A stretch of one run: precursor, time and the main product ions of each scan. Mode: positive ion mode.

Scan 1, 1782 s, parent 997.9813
666.5738/26
667.6002/95
668.6226/100
669.6506/20
670.6610/20
979.6568/2
980.6292/13

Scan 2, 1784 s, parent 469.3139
185.1384/2
257.0465/2
273.9091/1
299.1339/2
301.0000/1
310.9833/6
324.9560/29
333.0205/8
338.9765/22
340.8647/2
354.9175/5
381.7348/6
387.0909/1
395.8698/3
400.9692/100
401.9771/8
409.0193/16
409.9997/6
410.8156/8
412.1384/4
423.0117/5
425.8047/12
428.1818/1
442.4546/1
450.9840/36
451.7839/19
452.3700/5
453.0481/3

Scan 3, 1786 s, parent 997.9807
666.6378/30
667.5732/85
668.5849/100
669.6044/17
670.5906/21
980.6027/12

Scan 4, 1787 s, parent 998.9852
666.6350/11
667.6233/47
668.5996/100
669.6125/81
670.6932/21
671.7131/18
930.6235/3
931.1297/2
938.5042/1
952.3128/1
980.5998/1
981.7455/11

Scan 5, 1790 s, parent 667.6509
276.2274/17
283.3500/23
293.2204/100
294.3341/33
318.2652/21
335.3228/17
353.2346/13
355.3677/20
374.9091/5
455.8182/5
459.3168/9
475.5431/15
507.3171/9
509.0000/6
516.0843/41
560.5671/31
588.5455/5
598.9988/24
600.0616/20
607.3181/8
609.4546/5
621.1937/23
621.7880/26
622.3107/30
624.0909/4
649.3787/20
650.3539/34
659.4872/12

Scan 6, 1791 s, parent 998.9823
666.5437/13
667.6057/51
668.6441/100
669.5846/92
670.6571/21
671.7435/15
776.8300/2
930.7339/3
938.9017/2
939.5879/1
964.7476/2
981.7855/16

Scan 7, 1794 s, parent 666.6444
179.0532/5
275.3242/27
283.2424/13
293.2839/100
309.3111/18
311.3338/41
353.4147/5
372.2756/11
374.4333/30
503.8182/2
582.0524/5
583.7761/4
584.6903/5
587.6297/14
598.2531/29
598.9134/70
605.9038/10
606.9941/6
608.7743/6
610.3408/14
620.0820/8
620.9561/28
621.6364/2
624.4546/2
628.8671/4
638.6803/4
648.4573/6
649.2464/10

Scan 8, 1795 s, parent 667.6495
183.9565/12
220.1706/20
226.2228/25
231.0489/11
275.2076/34
293.3025/100
294.1076/24
295.3113/26
310.3162/12
311.3381/39
354.2686/30
374.3976/50
375.6859/21
410.4041/11
450.8612/16
465.3167/21
508.9557/10
524.9058/21
598.4353/42
598.9907/95
599.8394/33
609.3823/24
621.0114/70
621.9473/53
623.8668/14
646.0000/8
647.0405/11
649.7433/40

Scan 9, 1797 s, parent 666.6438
184.0035/9
185.1442/4
242.1413/5
255.0482/4
277.2260/14
293.2859/100
294.8619/10
311.2624/64
324.4041/6
335.3747/15
353.3298/14
353.8633/4
354.4306/26
374.3965/28
468.8547/4
497.6864/4
502.2203/6
523.1291/5
530.8560/4
587.6793/5
597.7380/15
598.8346/90
606.5522/9
610.3002/16
619.8085/11
620.9080/17
648.6016/10
649.3250/6

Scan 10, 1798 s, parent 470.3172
228.1818/3
256.9829/63
316.0345/8
327.2250/11
338.8675/9
360.9555/9
369.3162/7
380.0909/3
384.8658/8
387.9091/3
393.8270/22
395.8999/11
398.8575/7
401.9495/61
402.9304/32
409.9358/40
411.0315/16
411.8628/28
423.9360/85
424.8266/17
425.8502/26
439.7665/6
446.6828/10
449.9167/13
451.7289/100
452.3853/26
452.9482/8
461.5455/3

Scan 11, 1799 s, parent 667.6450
257.2331/11
283.9091/5
293.1951/46
294.2666/42
309.2252/16
429.0428/13
511.9662/11
516.0988/14
523.8182/5
541.5341/22
554.2892/17
555.5901/9
582.9532/12
585.1590/21
594.0439/14
598.8727/100
599.6364/5
607.6364/5
609.1375/14
617.4546/6
618.5899/22
621.3602/33
621.9594/13
632.3636/5
640.8564/63
644.9016/19
649.8163/53
651.9210/21

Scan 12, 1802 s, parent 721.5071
283.2608/41
284.3573/10
461.0909/2
508.8222/13
541.6022/5
590.9960/8
642.7273/2
652.8740/100
653.8126/9
675.0909/3
675.8594/7
678.8076/14
704.3972/7

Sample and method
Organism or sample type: Mus musculus
Instrument: LTQ-FT Thermo Scientific
Preparation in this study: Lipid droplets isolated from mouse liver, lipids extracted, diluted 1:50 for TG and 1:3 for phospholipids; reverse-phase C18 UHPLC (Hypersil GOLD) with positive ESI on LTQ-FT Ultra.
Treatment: fed normal chow diet
Genotype: wild type
Method: TG positive mode LC-MS, LTQ ion trap
Material: hepatocyte lipid droplets
Project: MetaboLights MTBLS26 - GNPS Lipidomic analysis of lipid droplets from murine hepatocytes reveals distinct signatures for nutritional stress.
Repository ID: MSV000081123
